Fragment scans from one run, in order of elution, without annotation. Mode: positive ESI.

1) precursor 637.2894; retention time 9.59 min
Peak | m/z | Height
1 | 147.1115 | 129
2 | 240.0429 | 91
3 | 301.1400 | 88
4 | 337.0143 | 282
5 | 337.0959 | 77
6 | 338.0251 | 76
7 | 393.0758 | 396
8 | 394.0837 | 81
9 | 470.1068 | 75
10 | 525.1648 | 382
11 | 581.2271 | 999
12 | 582.2301 | 227
13 | 583.2269 | 145
14 | 637.2916 | 231

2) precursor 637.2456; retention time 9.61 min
Peak | m/z | Height
1 | 147.1031 | 119
2 | 227.0252 | 37
3 | 239.0233 | 62
4 | 336.9921 | 279
5 | 337.9921 | 62
6 | 393.0489 | 360
7 | 394.0512 | 119
8 | 469.0738 | 101
9 | 525.1304 | 407
10 | 526.1353 | 171
11 | 581.1883 | 999
12 | 582.1915 | 339
13 | 583.1956 | 67
14 | 637.2443 | 311

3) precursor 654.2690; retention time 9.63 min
Peak | m/z | Height
1 | 147.1021 | 28
2 | 336.9919 | 202
3 | 337.9978 | 28
4 | 393.0483 | 208
5 | 394.0514 | 51
6 | 469.0704 | 34
7 | 525.1309 | 296
8 | 526.1359 | 40
9 | 581.1888 | 999
10 | 582.1913 | 330
11 | 583.1928 | 67
12 | 637.2458 | 631
13 | 638.2485 | 228
14 | 639.2488 | 65

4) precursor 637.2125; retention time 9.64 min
Peak | m/z | Height
1 | 147.0955 | 79
2 | 239.0105 | 53
3 | 295.0649 | 29
4 | 336.9744 | 404
5 | 337.9771 | 40
6 | 393.0281 | 399
7 | 394.0309 | 57
8 | 469.0473 | 86
9 | 525.1021 | 381
10 | 526.1047 | 108
11 | 581.1572 | 999
12 | 582.1597 | 264
13 | 583.1625 | 47
14 | 637.2111 | 306

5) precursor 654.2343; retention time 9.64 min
Peak | m/z | Height
1 | 147.0948 | 51
2 | 239.0100 | 28
3 | 336.9738 | 174
4 | 393.0281 | 209
5 | 394.0302 | 40
6 | 469.0475 | 59
7 | 525.1013 | 250
8 | 526.1042 | 89
9 | 581.1563 | 999
10 | 582.1587 | 309
11 | 583.1637 | 71
12 | 637.2105 | 719
13 | 638.2127 | 228
14 | 639.2181 | 82

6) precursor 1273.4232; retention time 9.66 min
Peak | m/z | Height
1 | 525.1047 | 51
2 | 581.1602 | 391
3 | 582.1622 | 162
4 | 583.1641 | 47
5 | 637.2144 | 999
6 | 638.2181 | 366
7 | 639.2201 | 84

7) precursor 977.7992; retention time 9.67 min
Peak | m/z | Height
1 | 581.1579 | 70
2 | 582.1605 | 33
3 | 637.2144 | 156
4 | 638.2166 | 63
5 | 639.2264 | 27
6 | 659.1932 | 999
7 | 660.1962 | 330
8 | 661.1981 | 99
9 | 677.1988 | 27

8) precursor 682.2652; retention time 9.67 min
Peak | m/z | Height
1 | 147.0968 | 97
2 | 336.9769 | 270
3 | 337.9758 | 101
4 | 393.0316 | 182
5 | 394.0317 | 193
6 | 525.1052 | 118
7 | 526.1082 | 289
8 | 527.1061 | 121
9 | 581.1588 | 448
10 | 582.1620 | 999
11 | 583.1648 | 393
12 | 637.2166 | 273
13 | 638.2183 | 589
14 | 639.2219 | 251

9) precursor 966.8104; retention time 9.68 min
Peak | m/z | Height
1 | 147.0967 | 71
2 | 393.0225 | 85
3 | 394.0268 | 65
4 | 525.1071 | 146
5 | 581.1589 | 714
6 | 582.1604 | 272
7 | 583.1622 | 65
8 | 637.2137 | 999
9 | 638.2171 | 588
10 | 639.2164 | 178
11 | 659.1907 | 966
12 | 660.1959 | 355
13 | 661.2023 | 143
14 | 677.2130 | 145

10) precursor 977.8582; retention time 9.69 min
Peak | m/z | Height
1 | 337.2453 | 53
2 | 338.0886 | 31
3 | 339.1603 | 46
4 | 341.1436 | 56
5 | 471.1317 | 33
6 | 581.1943 | 41
7 | 582.2019 | 39
8 | 620.7785 | 36
9 | 624.1006 | 36
10 | 637.2529 | 138
11 | 638.2602 | 58
12 | 659.2327 | 999
13 | 660.2352 | 433
14 | 661.2394 | 99

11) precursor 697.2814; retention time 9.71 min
Peak | m/z | Height
1 | 123.0696 | 54
2 | 152.0494 | 53
3 | 256.0249 | 55
4 | 391.1299 | 54
5 | 393.0548 | 67
6 | 418.3041 | 54
7 | 434.0978 | 54
8 | 458.8883 | 53
9 | 567.2795 | 55
10 | 581.1959 | 172
11 | 582.1960 | 78
12 | 637.2574 | 108
13 | 659.2333 | 999
14 | 660.2375 | 336

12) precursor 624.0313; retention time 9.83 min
Peak | m/z | Height
1 | 331.9539 | 26
2 | 393.9689 | 34
3 | 413.9761 | 26
4 | 455.9868 | 34
5 | 475.9933 | 29
6 | 477.9887 | 52
7 | 540.0046 | 129
8 | 541.0078 | 28
9 | 558.0150 | 46
10 | 622.0289 | 999
11 | 624.0322 | 32

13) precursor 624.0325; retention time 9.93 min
Peak | m/z | Height
1 | 331.9519 | 24
2 | 393.9705 | 35
3 | 413.9763 | 33
4 | 415.9717 | 29
5 | 455.9867 | 35
6 | 475.9922 | 45
7 | 477.9887 | 67
8 | 540.0049 | 164
9 | 541.0081 | 21
10 | 558.0154 | 65
11 | 622.0285 | 999
12 | 624.0346 | 26

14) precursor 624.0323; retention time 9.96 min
Peak | m/z | Height
1 | 393.9699 | 45
2 | 413.9748 | 21
3 | 415.9706 | 22
4 | 455.9859 | 39
5 | 475.9928 | 45
6 | 477.9879 | 67
7 | 540.0051 | 138
8 | 558.0151 | 52
9 | 622.0283 | 999
10 | 624.0325 | 24

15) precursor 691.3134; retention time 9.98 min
Peak | m/z | Height
1 | 149.0032 | 124
2 | 327.1275 | 107
3 | 342.2470 | 124
4 | 349.2548 | 107
5 | 349.8159 | 111
6 | 356.7389 | 120
7 | 409.2274 | 120
8 | 466.3294 | 161
9 | 501.4619 | 116
10 | 511.2935 | 116
11 | 636.5217 | 115
12 | 659.2178 | 111
13 | 688.7077 | 122
14 | 691.3132 | 999

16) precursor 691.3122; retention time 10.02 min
Peak | m/z | Height
1 | 141.0730 | 104
2 | 144.0420 | 114
3 | 184.0744 | 114
4 | 217.1557 | 106
5 | 321.1903 | 104
6 | 354.2841 | 148
7 | 361.8477 | 101
8 | 416.1811 | 108
9 | 421.1553 | 114
10 | 451.1860 | 101
11 | 518.0352 | 112
12 | 604.1951 | 103
13 | 642.2316 | 104
14 | 691.3122 | 999

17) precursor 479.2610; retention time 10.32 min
Peak | m/z | Height
1 | 109.1324 | 131
2 | 115.9597 | 118
3 | 158.9620 | 149
4 | 194.9474 | 102
5 | 220.0618 | 101
6 | 224.0992 | 123
7 | 247.2283 | 101
8 | 248.9973 | 99
9 | 254.9195 | 101
10 | 270.9824 | 99
11 | 329.1494 | 99
12 | 382.2140 | 97
13 | 456.2384 | 126
14 | 479.2604 | 999

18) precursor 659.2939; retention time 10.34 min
Peak | m/z | Height
1 | 105.0693 | 27
2 | 158.9606 | 26
3 | 189.0488 | 32
4 | 212.0483 | 35
5 | 243.0644 | 28
6 | 255.2021 | 29
7 | 274.0667 | 25
8 | 305.8891 | 27
9 | 354.1887 | 25
10 | 564.2421 | 30
11 | 612.1015 | 25
12 | 639.3403 | 36
13 | 647.0857 | 27
14 | 659.2948 | 999

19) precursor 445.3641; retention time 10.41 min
Peak | m/z | Height
1 | 91.0613 | 108
2 | 133.0821 | 89
3 | 171.0503 | 105
4 | 174.9857 | 84
5 | 184.9494 | 92
6 | 199.0687 | 94
7 | 253.1623 | 95
8 | 298.1913 | 89
9 | 332.2565 | 102
10 | 343.2036 | 105
11 | 389.3496 | 92
12 | 403.2942 | 85
13 | 416.4857 | 92
14 | 445.3661 | 999

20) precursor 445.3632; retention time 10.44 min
Peak | m/z | Height
1 | 109.1010 | 133
2 | 118.0905 | 136
3 | 129.9749 | 108
4 | 133.9756 | 90
5 | 139.0054 | 101
6 | 143.9586 | 102
7 | 204.1404 | 110
8 | 218.8963 | 101
9 | 255.0760 | 147
10 | 365.7381 | 88
11 | 400.7075 | 165
12 | 402.2169 | 94
13 | 402.7035 | 102
14 | 445.3681 | 999

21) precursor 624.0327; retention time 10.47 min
Peak | m/z | Height
1 | 393.9699 | 37
2 | 413.9752 | 25
3 | 455.9882 | 33
4 | 475.9921 | 37
5 | 477.9875 | 54
6 | 540.0053 | 147
7 | 541.0062 | 24
8 | 558.0137 | 41
9 | 622.0291 | 999
10 | 624.0311 | 34

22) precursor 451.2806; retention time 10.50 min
Peak | m/z | Height
1 | 110.9524 | 126
2 | 140.9809 | 102
3 | 141.9580 | 165
4 | 155.0096 | 100
5 | 155.9838 | 90
6 | 183.1372 | 96
7 | 187.0367 | 93
8 | 211.0249 | 100
9 | 257.1915 | 105
10 | 299.0876 | 92
11 | 365.2060 | 95
12 | 385.1209 | 90
13 | 449.2983 | 136
14 | 451.2784 | 999

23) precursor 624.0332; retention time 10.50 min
Peak | m/z | Height
1 | 331.9529 | 24
2 | 393.9699 | 37
3 | 413.9773 | 28
4 | 415.9714 | 22
5 | 455.9854 | 26
6 | 475.9927 | 39
7 | 477.9878 | 64
8 | 540.0052 | 148
9 | 541.0076 | 20
10 | 558.0148 | 38
11 | 622.0289 | 999
12 | 624.0317 | 32

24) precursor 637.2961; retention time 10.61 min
Peak | m/z | Height
1 | 147.1143 | 117
2 | 165.0576 | 70
3 | 215.1380 | 158
4 | 271.2034 | 66
5 | 272.2128 | 65
6 | 368.7017 | 73
7 | 391.7259 | 76
8 | 409.9058 | 71
9 | 449.1432 | 271
10 | 450.1445 | 205
11 | 551.2749 | 74
12 | 581.2429 | 173
13 | 582.2380 | 171
14 | 637.2978 | 999

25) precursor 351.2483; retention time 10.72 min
Peak | m/z | Height
1 | 86.1003 | 60
2 | 93.0696 | 88
3 | 95.0940 | 67
4 | 98.9837 | 58
5 | 124.9997 | 268
6 | 166.0662 | 77
7 | 184.0735 | 999
8 | 185.0712 | 158
9 | 186.0724 | 67
10 | 187.9621 | 62
11 | 230.1406 | 89
12 | 264.2682 | 732
13 | 265.2701 | 361
14 | 266.2768 | 82

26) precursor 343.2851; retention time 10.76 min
Peak | m/z | Height
1 | 95.0688 | 112
2 | 95.0843 | 96
3 | 125.0000 | 190
4 | 149.1343 | 109
5 | 161.0919 | 111
6 | 182.0172 | 112
7 | 184.0722 | 999
8 | 185.0772 | 199
9 | 233.8904 | 111
10 | 264.2675 | 629
11 | 265.2750 | 192
12 | 291.9223 | 112
13 | 295.2977 | 107
14 | 298.0710 | 118

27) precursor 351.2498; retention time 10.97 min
Peak | m/z | Height
1 | 125.0023 | 358
2 | 139.0078 | 85
3 | 140.9008 | 72
4 | 148.0877 | 99
5 | 149.0907 | 89
6 | 167.0111 | 71
7 | 177.8816 | 70
8 | 184.0733 | 999
9 | 184.1015 | 109
10 | 185.0751 | 104
11 | 256.2599 | 77
12 | 264.2671 | 391
13 | 265.2695 | 119
14 | 349.2914 | 71

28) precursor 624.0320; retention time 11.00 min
Peak | m/z | Height
1 | 331.9538 | 27
2 | 351.9593 | 23
3 | 393.9695 | 35
4 | 413.9771 | 27
5 | 415.9747 | 21
6 | 455.9879 | 29
7 | 475.9941 | 36
8 | 477.9897 | 50
9 | 540.0056 | 133
10 | 541.0072 | 23
11 | 558.0168 | 41
12 | 622.0291 | 999
13 | 624.0328 | 26

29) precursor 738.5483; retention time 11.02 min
Peak | m/z | Height
1 | 104.1080 | 52
2 | 173.1233 | 51
3 | 184.0718 | 166
4 | 202.0273 | 53
5 | 213.1237 | 54
6 | 254.0930 | 51
7 | 301.1375 | 49
8 | 342.1996 | 55
9 | 351.0182 | 54
10 | 407.3481 | 52
11 | 472.1557 | 48
12 | 484.3270 | 71
13 | 736.2847 | 48
14 | 738.5470 | 999

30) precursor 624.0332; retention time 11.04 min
Peak | m/z | Height
1 | 393.9703 | 34
2 | 413.9758 | 26
3 | 415.9725 | 21
4 | 455.9868 | 28
5 | 475.9926 | 36
6 | 477.9886 | 46
7 | 540.0053 | 147
8 | 558.0149 | 38
9 | 622.0284 | 999
10 | 624.0309 | 23

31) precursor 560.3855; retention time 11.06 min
Peak | m/z | Height
1 | 184.0772 | 187
2 | 274.9507 | 148
3 | 311.1667 | 178
4 | 327.2786 | 141
5 | 347.1351 | 747
6 | 403.2009 | 999
7 | 404.2033 | 618
8 | 422.7641 | 148
9 | 456.6662 | 194
10 | 459.2659 | 682
11 | 460.2669 | 266
12 | 513.6605 | 150
13 | 515.3230 | 580
14 | 516.3297 | 282

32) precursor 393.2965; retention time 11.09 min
Peak | m/z | Height
1 | 98.9608 | 177
2 | 98.9764 | 179
3 | 130.9990 | 154
4 | 149.0230 | 999
5 | 167.0149 | 138
6 | 174.9899 | 225
7 | 185.0083 | 140
8 | 189.0056 | 150
9 | 199.0003 | 181
10 | 225.1128 | 171
11 | 269.0728 | 134
12 | 313.1652 | 215
13 | 329.1729 | 138
14 | 331.1775 | 219

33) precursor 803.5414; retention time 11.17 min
Peak | m/z | Height
1 | 159.0724 | 95
2 | 184.0726 | 598
3 | 185.0762 | 112
4 | 200.8930 | 98
5 | 207.1264 | 100
6 | 283.9980 | 138
7 | 301.1382 | 209
8 | 413.2674 | 999
9 | 414.2681 | 316
10 | 522.5135 | 118
11 | 536.2674 | 166
12 | 718.5982 | 97
13 | 728.4523 | 100
14 | 784.1857 | 101

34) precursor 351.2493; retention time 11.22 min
Peak | m/z | Height
1 | 124.0876 | 114
2 | 125.0008 | 241
3 | 148.0875 | 94
4 | 159.0047 | 82
5 | 175.0772 | 99
6 | 182.0842 | 125
7 | 184.0735 | 999
8 | 185.0737 | 97
9 | 228.0960 | 84
10 | 263.1711 | 90
11 | 264.2671 | 204
12 | 265.2733 | 85
13 | 293.1326 | 99
14 | 345.2914 | 113

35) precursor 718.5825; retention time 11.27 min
Peak | m/z | Height
1 | 184.0724 | 999
2 | 185.0769 | 57
3 | 264.2700 | 90
4 | 266.2831 | 82
5 | 267.2869 | 40
6 | 284.2971 | 133
7 | 302.3048 | 76
8 | 339.2849 | 47
9 | 521.5067 | 53
10 | 538.5161 | 416
11 | 539.5215 | 207
12 | 540.5174 | 72
13 | 556.5294 | 116
14 | 557.5281 | 44

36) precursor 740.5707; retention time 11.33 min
Peak | m/z | Height
1 | 184.0716 | 188
2 | 185.1138 | 92
3 | 213.0566 | 88
4 | 228.1919 | 95
5 | 341.3143 | 88
6 | 367.1962 | 77
7 | 386.8596 | 76
8 | 390.2686 | 103
9 | 556.5179 | 147
10 | 590.7731 | 86
11 | 622.3717 | 77
12 | 680.4969 | 181
13 | 738.5441 | 133
14 | 740.5698 | 999

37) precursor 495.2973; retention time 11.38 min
Peak | m/z | Height
1 | 137.1345 | 76
2 | 155.9863 | 68
3 | 156.0136 | 78
4 | 173.8642 | 68
5 | 181.0450 | 127
6 | 184.0753 | 211
7 | 184.8861 | 132
8 | 256.9366 | 73
9 | 265.9646 | 67
10 | 314.2707 | 70
11 | 338.1702 | 72
12 | 415.1032 | 78
13 | 447.0705 | 84
14 | 495.2987 | 999

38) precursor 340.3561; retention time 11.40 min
Peak | m/z | Height
1 | 102.0897 | 75
2 | 111.0823 | 73
3 | 116.1073 | 86
4 | 153.1198 | 77
5 | 167.1498 | 100
6 | 184.0726 | 73
7 | 200.2005 | 100
8 | 205.0132 | 83
9 | 215.9740 | 76
10 | 229.2383 | 82
11 | 275.1486 | 88
12 | 298.3036 | 72
13 | 338.3365 | 152
14 | 340.3559 | 999

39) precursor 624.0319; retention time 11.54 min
Peak | m/z | Height
1 | 331.9530 | 22
2 | 393.9703 | 27
3 | 413.9753 | 26
4 | 415.9726 | 24
5 | 455.9854 | 34
6 | 475.9904 | 27
7 | 477.9883 | 52
8 | 540.0052 | 129
9 | 541.0046 | 21
10 | 558.0143 | 35
11 | 622.0282 | 999
12 | 624.0305 | 28

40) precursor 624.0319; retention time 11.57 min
Peak | m/z | Height
1 | 393.9695 | 30
2 | 413.9745 | 24
3 | 415.9721 | 28
4 | 455.9858 | 30
5 | 475.9915 | 26
6 | 477.9872 | 49
7 | 540.0048 | 109
8 | 541.0075 | 20
9 | 558.0154 | 38
10 | 622.0282 | 999
11 | 624.0325 | 26

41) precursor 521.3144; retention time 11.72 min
Peak | m/z | Height
1 | 184.0734 | 85
2 | 194.9478 | 100
3 | 230.1600 | 103
4 | 236.9493 | 101
5 | 249.8898 | 85
6 | 266.8341 | 82
7 | 323.1276 | 105
8 | 324.0323 | 89
9 | 380.7488 | 89
10 | 396.7382 | 82
11 | 481.2855 | 105
12 | 496.3738 | 87
13 | 518.4561 | 91
14 | 521.3143 | 999

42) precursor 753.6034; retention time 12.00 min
Peak | m/z | Height
1 | 104.1285 | 176
2 | 121.0731 | 174
3 | 146.9848 | 313
4 | 147.1199 | 174
5 | 184.0750 | 999
6 | 185.1400 | 197
7 | 386.2831 | 271
8 | 387.2873 | 210
9 | 447.2442 | 205
10 | 570.5313 | 486
11 | 571.5292 | 281
12 | 694.5283 | 213
13 | 695.5156 | 263
14 | 753.6058 | 429

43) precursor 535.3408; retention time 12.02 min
Peak | m/z | Height
1 | 151.1518 | 39
2 | 182.1096 | 39
3 | 186.9701 | 37
4 | 244.9582 | 46
5 | 258.8831 | 37
6 | 268.9449 | 54
7 | 293.0266 | 37
8 | 347.9598 | 40
9 | 375.3269 | 38
10 | 437.6609 | 43
11 | 442.8996 | 39
12 | 445.8159 | 39
13 | 459.3051 | 42
14 | 535.3399 | 999

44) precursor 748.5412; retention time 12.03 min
Peak | m/z | Height
1 | 107.0896 | 60
2 | 123.0452 | 66
3 | 184.0777 | 999
4 | 185.0818 | 143
5 | 186.0806 | 79
6 | 222.1154 | 59
7 | 266.2909 | 66
8 | 269.9008 | 60
9 | 364.2757 | 95
10 | 385.2822 | 277
11 | 386.2892 | 77
12 | 478.3299 | 62
13 | 606.5605 | 89
14 | 746.6184 | 80

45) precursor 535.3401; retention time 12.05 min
Peak | m/z | Height
1 | 161.0574 | 94
2 | 169.0283 | 102
3 | 184.8910 | 202
4 | 221.9437 | 92
5 | 261.9044 | 140
6 | 284.8128 | 92
7 | 284.9750 | 92
8 | 310.3217 | 92
9 | 361.7952 | 97
10 | 375.0724 | 95
11 | 395.0892 | 174
12 | 476.4294 | 116
13 | 532.4232 | 98
14 | 535.3367 | 999

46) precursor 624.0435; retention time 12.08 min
Peak | m/z | Height
1 | 331.9585 | 27
2 | 393.9765 | 33
3 | 415.9758 | 27
4 | 455.9925 | 26
5 | 476.0019 | 29
6 | 477.9962 | 57
7 | 540.0117 | 137
8 | 541.0172 | 23
9 | 558.0238 | 43
10 | 622.0383 | 999
11 | 624.0419 | 29

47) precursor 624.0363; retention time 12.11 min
Peak | m/z | Height
1 | 351.9608 | 22
2 | 393.9717 | 37
3 | 413.9769 | 25
4 | 455.9865 | 27
5 | 475.9934 | 29
6 | 477.9898 | 47
7 | 540.0067 | 133
8 | 541.0095 | 21
9 | 558.0180 | 45
10 | 622.0319 | 999
11 | 624.0359 | 28

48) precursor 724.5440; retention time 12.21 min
Peak | m/z | Height
1 | 105.0787 | 121
2 | 155.0134 | 219
3 | 157.1068 | 129
4 | 175.1477 | 150
5 | 184.0758 | 177
6 | 185.0771 | 174
7 | 189.1640 | 179
8 | 203.1926 | 119
9 | 266.2871 | 270
10 | 279.2737 | 226
11 | 330.2873 | 174
12 | 361.2816 | 999
13 | 362.2883 | 267
14 | 364.2700 | 324

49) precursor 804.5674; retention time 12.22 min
Peak | m/z | Height
1 | 125.0035 | 106
2 | 137.1030 | 114
3 | 146.9872 | 290
4 | 151.1529 | 135
5 | 184.0778 | 999
6 | 184.1572 | 123
7 | 313.2805 | 155
8 | 534.4774 | 101
9 | 603.5310 | 190
10 | 621.4972 | 407
11 | 622.5058 | 188
12 | 745.4924 | 255
13 | 759.5798 | 116
14 | 804.5690 | 320

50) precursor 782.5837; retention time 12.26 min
Peak | m/z | Height
1 | 125.0028 | 35
2 | 146.9848 | 138
3 | 184.0775 | 999
4 | 185.0806 | 110
5 | 186.0812 | 24
6 | 575.5153 | 63
7 | 576.5175 | 30
8 | 597.4958 | 75
9 | 598.5038 | 28
10 | 599.5016 | 25
11 | 721.4944 | 103
12 | 722.4977 | 34
13 | 780.5695 | 69
14 | 782.5825 | 94

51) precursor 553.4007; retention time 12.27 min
Peak | m/z | Height
1 | 111.8888 | 54
2 | 133.0875 | 62
3 | 168.0029 | 47
4 | 241.9069 | 48
5 | 263.2015 | 120
6 | 264.2838 | 53
7 | 312.1769 | 59
8 | 313.1863 | 999
9 | 314.1918 | 174
10 | 315.1901 | 107
11 | 446.7617 | 54
12 | 551.3691 | 86
13 | 551.6762 | 54
14 | 553.4019 | 443

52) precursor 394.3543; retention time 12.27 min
Peak | m/z | Height
1 | 115.9708 | 15
2 | 134.0997 | 130
3 | 135.1013 | 11
4 | 135.1196 | 12
5 | 141.9655 | 10
6 | 168.9808 | 9
7 | 171.0056 | 10
8 | 173.0129 | 15
9 | 177.0123 | 9
10 | 211.1396 | 9
11 | 225.0465 | 9
12 | 322.2586 | 17
13 | 323.2688 | 38
14 | 394.3547 | 999

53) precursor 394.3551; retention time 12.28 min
Peak | m/z | Height
1 | 99.0976 | 6
2 | 134.0994 | 169
3 | 135.1020 | 19
4 | 149.0260 | 5
5 | 173.0278 | 8
6 | 174.9911 | 10
7 | 195.0744 | 10
8 | 199.0021 | 7
9 | 282.2289 | 14
10 | 322.2615 | 13
11 | 323.2685 | 41
12 | 324.2720 | 9
13 | 375.8166 | 5
14 | 394.3544 | 999

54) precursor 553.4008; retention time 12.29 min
Peak | m/z | Height
1 | 256.2664 | 25
2 | 263.2019 | 73
3 | 300.2889 | 27
4 | 312.1822 | 29
5 | 313.1867 | 999
6 | 314.1906 | 153
7 | 315.1867 | 67
8 | 551.3844 | 21
9 | 551.6387 | 25
10 | 553.4025 | 486

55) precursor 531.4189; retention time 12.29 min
Peak | m/z | Height
1 | 104.9823 | 73
2 | 105.0042 | 999
3 | 106.9984 | 113
4 | 123.0189 | 114
5 | 124.0883 | 68
6 | 159.0187 | 77
7 | 171.0931 | 78
8 | 177.0259 | 67
9 | 215.9034 | 69
10 | 273.1925 | 75
11 | 274.2045 | 90
12 | 293.0610 | 68
13 | 345.2233 | 223
14 | 346.2170 | 103

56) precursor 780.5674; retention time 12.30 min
Peak | m/z | Height
1 | 125.0031 | 31
2 | 146.9846 | 370
3 | 164.9948 | 43
4 | 184.0777 | 999
5 | 185.0796 | 94
6 | 313.1828 | 25
7 | 465.2459 | 25
8 | 575.5153 | 85
9 | 576.5201 | 29
10 | 597.4946 | 263
11 | 598.5016 | 141
12 | 721.4897 | 135
13 | 722.4967 | 50
14 | 780.5656 | 175

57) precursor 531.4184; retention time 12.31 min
Peak | m/z | Height
1 | 105.0037 | 999
2 | 111.1198 | 93
3 | 113.1390 | 155
4 | 129.0390 | 92
5 | 153.0838 | 85
6 | 159.0102 | 84
7 | 167.1843 | 85
8 | 169.2008 | 125
9 | 248.2296 | 92
10 | 273.1891 | 113
11 | 342.7919 | 83
12 | 439.8471 | 83
13 | 529.3860 | 137
14 | 529.4314 | 122

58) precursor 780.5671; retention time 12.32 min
Peak | m/z | Height
1 | 125.0045 | 41
2 | 146.9840 | 429
3 | 184.0773 | 999
4 | 185.0804 | 63
5 | 266.2851 | 39
6 | 465.2504 | 44
7 | 575.5121 | 172
8 | 576.5191 | 60
9 | 597.4960 | 242
10 | 598.5021 | 113
11 | 599.5093 | 55
12 | 721.4904 | 237
13 | 722.4956 | 136
14 | 780.5640 | 323

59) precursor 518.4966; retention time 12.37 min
Peak | m/z | Height
1 | 113.0278 | 113
2 | 147.9706 | 125
3 | 175.9191 | 96
4 | 179.0014 | 96
5 | 230.8839 | 103
6 | 243.9300 | 100
7 | 250.2531 | 139
8 | 251.2529 | 185
9 | 261.7723 | 115
10 | 262.2543 | 999
11 | 263.2638 | 170
12 | 280.2609 | 146
13 | 281.2696 | 113
14 | 314.1191 | 96

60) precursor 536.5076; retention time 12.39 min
Peak | m/z | Height
1 | 93.0686 | 36
2 | 151.1488 | 37
3 | 202.0405 | 36
4 | 224.2451 | 41
5 | 235.1774 | 38
6 | 250.2526 | 142
7 | 251.2595 | 62
8 | 262.2551 | 999
9 | 263.2561 | 269
10 | 264.2713 | 92
11 | 265.2711 | 60
12 | 280.2652 | 171
13 | 282.2838 | 53
14 | 354.8156 | 48

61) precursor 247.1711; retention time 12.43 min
Peak | m/z | Height
1 | 99.9741 | 115
2 | 107.0630 | 98
3 | 124.0892 | 999
4 | 125.0923 | 89
5 | 134.9675 | 102
6 | 141.9630 | 116
7 | 148.0896 | 431
8 | 149.0964 | 87
9 | 165.1197 | 210
10 | 174.1434 | 87
11 | 188.1217 | 123
12 | 189.0936 | 128
13 | 189.1148 | 190
14 | 190.1282 | 98

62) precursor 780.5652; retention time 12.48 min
Peak | m/z | Height
1 | 146.9845 | 216
2 | 147.9890 | 36
3 | 165.0066 | 45
4 | 166.0705 | 35
5 | 184.0777 | 999
6 | 278.9991 | 40
7 | 318.3321 | 34
8 | 575.5139 | 116
9 | 597.4932 | 182
10 | 598.4999 | 54
11 | 721.4914 | 201
12 | 722.4936 | 50
13 | 754.6382 | 39
14 | 780.5680 | 129

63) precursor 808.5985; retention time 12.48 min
Peak | m/z | Height
1 | 125.0040 | 61
2 | 142.9782 | 58
3 | 146.9870 | 100
4 | 184.0764 | 999
5 | 185.0799 | 100
6 | 186.0864 | 44
7 | 471.3151 | 44
8 | 552.8379 | 44
9 | 590.4931 | 44
10 | 597.5001 | 53
11 | 623.5243 | 86
12 | 747.4974 | 55
13 | 806.5768 | 104
14 | 808.5959 | 124

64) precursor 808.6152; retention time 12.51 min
Peak | m/z | Height
1 | 103.9214 | 46
2 | 125.0054 | 102
3 | 139.1209 | 49
4 | 146.9861 | 175
5 | 184.0804 | 999
6 | 184.1347 | 47
7 | 185.0838 | 72
8 | 255.1366 | 46
9 | 358.7567 | 42
10 | 601.5402 | 59
11 | 623.5242 | 163
12 | 624.5256 | 86
13 | 748.5115 | 53
14 | 808.6144 | 100

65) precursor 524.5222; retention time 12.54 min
Peak | m/z | Height
1 | 184.8944 | 27
2 | 238.2614 | 164
3 | 239.2623 | 26
4 | 250.2620 | 999
5 | 251.2655 | 246
6 | 252.2712 | 26
7 | 264.2781 | 79
8 | 265.2807 | 52
9 | 268.2744 | 108
10 | 269.2774 | 43
11 | 282.2893 | 48
12 | 476.5004 | 20
13 | 506.5090 | 27

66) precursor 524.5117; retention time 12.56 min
Peak | m/z | Height
1 | 121.1064 | 43
2 | 224.2404 | 32
3 | 237.2467 | 36
4 | 238.2571 | 192
5 | 250.2579 | 999
6 | 251.2611 | 182
7 | 252.2671 | 48
8 | 256.2679 | 58
9 | 264.2737 | 117
10 | 268.2697 | 134
11 | 269.2718 | 53
12 | 488.4868 | 29
13 | 506.5057 | 39
14 | 522.5083 | 26

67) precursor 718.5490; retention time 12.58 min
Peak | m/z | Height
1 | 95.0960 | 115
2 | 140.1120 | 124
3 | 148.9409 | 126
4 | 153.1329 | 142
5 | 184.0773 | 999
6 | 186.1038 | 134
7 | 279.0092 | 134
8 | 305.8351 | 128
9 | 308.2988 | 264
10 | 313.1402 | 120
11 | 577.5301 | 713
12 | 578.5300 | 346
13 | 579.5433 | 120
14 | 661.6791 | 138

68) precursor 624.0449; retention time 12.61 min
Peak | m/z | Height
1 | 331.9606 | 25
2 | 393.9773 | 33
3 | 413.9858 | 29
4 | 415.9824 | 23
5 | 455.9968 | 43
6 | 476.0050 | 36
7 | 477.9995 | 43
8 | 540.0162 | 118
9 | 541.0189 | 27
10 | 558.0279 | 52
11 | 622.0422 | 999
12 | 624.0463 | 28

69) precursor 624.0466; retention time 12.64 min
Peak | m/z | Height
1 | 331.9593 | 25
2 | 393.9782 | 49
3 | 413.9859 | 29
4 | 415.9806 | 30
5 | 455.9973 | 28
6 | 476.0044 | 37
7 | 477.9994 | 58
8 | 540.0183 | 157
9 | 541.0186 | 22
10 | 558.0283 | 50
11 | 622.0432 | 999
12 | 624.0450 | 34

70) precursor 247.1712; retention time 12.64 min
Peak | m/z | Height
1 | 107.0678 | 139
2 | 124.0902 | 999
3 | 125.0915 | 99
4 | 127.8832 | 120
5 | 135.0068 | 117
6 | 148.0903 | 392
7 | 148.1199 | 125
8 | 149.0912 | 111
9 | 162.9147 | 129
10 | 163.1025 | 127
11 | 165.1182 | 161
12 | 178.9849 | 109
13 | 189.1155 | 155
14 | 205.1061 | 109

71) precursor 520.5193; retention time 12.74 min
Peak | m/z | Height
1 | 73.8833 | 75
2 | 109.1036 | 95
3 | 161.1412 | 105
4 | 184.9349 | 99
5 | 231.0048 | 83
6 | 252.2704 | 281
7 | 256.2647 | 92
8 | 264.2728 | 999
9 | 265.2759 | 108
10 | 282.2831 | 200
11 | 283.2862 | 110
12 | 454.1068 | 77
13 | 481.3012 | 99
14 | 517.5865 | 77

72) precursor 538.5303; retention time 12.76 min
Peak | m/z | Height
1 | 252.2736 | 142
2 | 253.2762 | 22
3 | 256.2695 | 21
4 | 264.2748 | 999
5 | 265.2779 | 256
6 | 282.2856 | 160
7 | 283.2885 | 50
8 | 520.5199 | 30

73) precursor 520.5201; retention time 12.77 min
Peak | m/z | Height
1 | 107.0865 | 23
2 | 224.2422 | 24
3 | 236.2398 | 37
4 | 252.2746 | 128
5 | 253.2787 | 27
6 | 256.2701 | 38
7 | 264.2740 | 999
8 | 264.3179 | 31
9 | 265.2774 | 172
10 | 265.3263 | 24
11 | 266.2827 | 20
12 | 282.2867 | 219
13 | 283.2870 | 42

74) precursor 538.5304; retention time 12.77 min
Peak | m/z | Height
1 | 252.2740 | 138
2 | 253.2770 | 23
3 | 264.2748 | 999
4 | 265.2773 | 195
5 | 282.2853 | 140
6 | 283.2881 | 36
7 | 520.5192 | 25

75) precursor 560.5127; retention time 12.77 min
Peak | m/z | Height
1 | 227.0669 | 45
2 | 235.1836 | 48
3 | 251.1953 | 44
4 | 263.0582 | 55
5 | 457.0172 | 44
6 | 460.7174 | 42
7 | 500.4686 | 45
8 | 501.5809 | 53
9 | 512.8668 | 50
10 | 514.4458 | 44
11 | 527.0674 | 42
12 | 557.4294 | 41
13 | 558.5093 | 46
14 | 560.5138 | 999

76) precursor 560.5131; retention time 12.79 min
Peak | m/z | Height
1 | 101.0784 | 40
2 | 114.0991 | 45
3 | 123.0420 | 54
4 | 137.1333 | 42
5 | 237.1113 | 43
6 | 296.9263 | 39
7 | 498.6651 | 48
8 | 513.4398 | 42
9 | 515.5130 | 44
10 | 551.9570 | 59
11 | 557.4673 | 40
12 | 557.5020 | 65
13 | 558.5079 | 45
14 | 560.5133 | 999

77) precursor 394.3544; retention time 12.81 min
Peak | m/z | Height
1 | 66.9921 | 67
2 | 124.1217 | 66
3 | 134.1005 | 249
4 | 135.1086 | 66
5 | 184.9890 | 69
6 | 189.0120 | 104
7 | 206.1240 | 71
8 | 257.1979 | 72
9 | 265.2973 | 79
10 | 273.1049 | 69
11 | 295.1308 | 83
12 | 350.2450 | 72
13 | 368.2108 | 68
14 | 394.3545 | 999

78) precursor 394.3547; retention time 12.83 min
Peak | m/z | Height
1 | 91.0578 | 112
2 | 131.0044 | 96
3 | 134.0997 | 127
4 | 139.0088 | 100
5 | 141.0053 | 114
6 | 150.0314 | 103
7 | 156.9825 | 116
8 | 175.0000 | 112
9 | 271.1244 | 100
10 | 322.2850 | 104
11 | 323.2674 | 162
12 | 349.2431 | 165
13 | 354.9105 | 101
14 | 394.3563 | 999

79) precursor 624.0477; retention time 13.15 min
Peak | m/z | Height
1 | 331.9626 | 24
2 | 393.9814 | 37
3 | 413.9894 | 24
4 | 415.9836 | 28
5 | 456.0002 | 33
6 | 457.9908 | 21
7 | 476.0045 | 24
8 | 478.0016 | 65
9 | 540.0194 | 139
10 | 541.0223 | 24
11 | 558.0306 | 70
12 | 622.0456 | 999
13 | 624.0513 | 32

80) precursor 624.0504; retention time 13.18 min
Peak | m/z | Height
1 | 331.9606 | 25
2 | 393.9816 | 27
3 | 415.9839 | 24
4 | 455.9995 | 26
5 | 476.0066 | 35
6 | 478.0013 | 41
7 | 540.0202 | 149
8 | 558.0307 | 45
9 | 622.0453 | 999
10 | 624.0486 | 29

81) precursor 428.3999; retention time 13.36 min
Peak | m/z | Height
1 | 148.9837 | 55
2 | 165.0033 | 43
3 | 167.1062 | 42
4 | 181.0294 | 45
5 | 259.1928 | 43
6 | 279.1582 | 50
7 | 285.1113 | 44
8 | 325.3141 | 49
9 | 338.4040 | 53
10 | 373.3770 | 45
11 | 383.1501 | 47
12 | 410.3512 | 41
13 | 412.3650 | 42
14 | 428.4005 | 999

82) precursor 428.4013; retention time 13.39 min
Peak | m/z | Height
1 | 78.0731 | 96
2 | 90.9818 | 108
3 | 141.0067 | 91
4 | 158.9668 | 264
5 | 171.0037 | 93
6 | 179.0822 | 93
7 | 197.0803 | 93
8 | 224.1368 | 101
9 | 320.2039 | 95
10 | 343.2370 | 120
11 | 371.2329 | 111
12 | 398.3521 | 101
13 | 413.2798 | 108
14 | 428.4008 | 999

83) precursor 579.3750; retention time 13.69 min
Peak | m/z | Height
1 | 140.0726 | 86
2 | 158.9687 | 84
3 | 217.0477 | 92
4 | 219.0613 | 73
5 | 266.9459 | 96
6 | 284.8323 | 76
7 | 325.2242 | 108
8 | 346.9997 | 121
9 | 356.9905 | 89
10 | 373.2424 | 113
11 | 441.1574 | 79
12 | 521.3514 | 74
13 | 577.7169 | 78
14 | 579.3735 | 999

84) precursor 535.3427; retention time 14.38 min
Peak | m/z | Height
1 | 128.9581 | 89
2 | 147.9240 | 106
3 | 163.0087 | 116
4 | 164.9279 | 89
5 | 204.0688 | 87
6 | 264.1013 | 89
7 | 277.1016 | 93
8 | 287.0803 | 106
9 | 315.0058 | 118
10 | 315.1469 | 102
11 | 344.2346 | 106
12 | 382.8029 | 87
13 | 444.8589 | 89
14 | 535.3406 | 999

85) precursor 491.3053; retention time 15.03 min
Peak | m/z | Height
1 | 170.0600 | 99
2 | 184.9808 | 97
3 | 217.0877 | 111
4 | 226.1751 | 81
5 | 252.9760 | 116
6 | 298.9848 | 87
7 | 341.2191 | 90
8 | 445.3092 | 91
9 | 473.1736 | 99
10 | 488.2088 | 90
11 | 489.2969 | 97
12 | 489.3495 | 146
13 | 489.3795 | 114
14 | 491.3087 | 999

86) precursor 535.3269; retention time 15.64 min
Peak | m/z | Height
1 | 129.9889 | 127
2 | 158.9625 | 125
3 | 162.9951 | 90
4 | 188.9942 | 99
5 | 285.9596 | 90
6 | 311.1186 | 117
7 | 318.9580 | 99
8 | 328.9971 | 94
9 | 335.1222 | 89
10 | 343.2271 | 94
11 | 365.0248 | 100
12 | 533.2396 | 87
13 | 533.3589 | 99
14 | 535.3244 | 999

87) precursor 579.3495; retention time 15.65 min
Peak | m/z | Height
1 | 116.0519 | 83
2 | 128.9530 | 102
3 | 147.9984 | 83
4 | 231.1237 | 141
5 | 238.9523 | 115
6 | 309.1027 | 81
7 | 327.2270 | 140
8 | 328.2259 | 99
9 | 351.1382 | 97
10 | 373.2359 | 145
11 | 375.1659 | 81
12 | 445.0609 | 143
13 | 493.2463 | 93
14 | 579.3514 | 999

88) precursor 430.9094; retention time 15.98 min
Peak | m/z | Height
1 | 90.9770 | 85
2 | 134.0940 | 80
3 | 140.9867 | 85
4 | 158.9305 | 85
5 | 158.9617 | 999
6 | 161.0161 | 108
7 | 162.0112 | 105
8 | 164.1754 | 91
9 | 226.9435 | 86
10 | 266.1645 | 89
11 | 289.1481 | 104
12 | 293.2082 | 113
13 | 294.9429 | 86
14 | 326.0685 | 79

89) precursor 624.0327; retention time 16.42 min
Peak | m/z | Height
1 | 331.9542 | 20
2 | 393.9695 | 26
3 | 455.9857 | 33
4 | 475.9925 | 28
5 | 477.9889 | 59
6 | 540.0046 | 141
7 | 558.0155 | 47
8 | 622.0287 | 999
9 | 624.0309 | 27

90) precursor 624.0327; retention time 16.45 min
Peak | m/z | Height
1 | 393.9712 | 44
2 | 455.9867 | 32
3 | 475.9915 | 33
4 | 477.9879 | 54
5 | 540.0051 | 128
6 | 558.0148 | 43
7 | 622.0288 | 999
8 | 624.0311 | 29

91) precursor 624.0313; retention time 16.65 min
Peak | m/z | Height
1 | 393.9691 | 27
2 | 415.9703 | 20
3 | 455.9852 | 25
4 | 475.9911 | 27
5 | 477.9878 | 45
6 | 540.0046 | 105
7 | 558.0144 | 39
8 | 622.0284 | 999

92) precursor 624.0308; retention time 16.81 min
Peak | m/z | Height
1 | 393.9692 | 28
2 | 475.9908 | 34
3 | 477.9873 | 46
4 | 540.0043 | 107
5 | 558.0145 | 42
6 | 622.0285 | 999
7 | 624.0312 | 22

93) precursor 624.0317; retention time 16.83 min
Peak | m/z | Height
1 | 393.9694 | 35
2 | 455.9855 | 27
3 | 475.9920 | 33
4 | 477.9872 | 59
5 | 540.0041 | 120
6 | 558.0138 | 39
7 | 622.0286 | 999
8 | 624.0327 | 22

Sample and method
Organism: Homo sapiens
Mass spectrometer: maXis
Preparation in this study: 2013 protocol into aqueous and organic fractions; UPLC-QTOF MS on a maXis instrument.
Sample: material: gastrointestinal mucosal biopsy or stool; method: organic extract, maXis
Dataset: Human dataset
Keywords: Human, Gastrointestinal tract
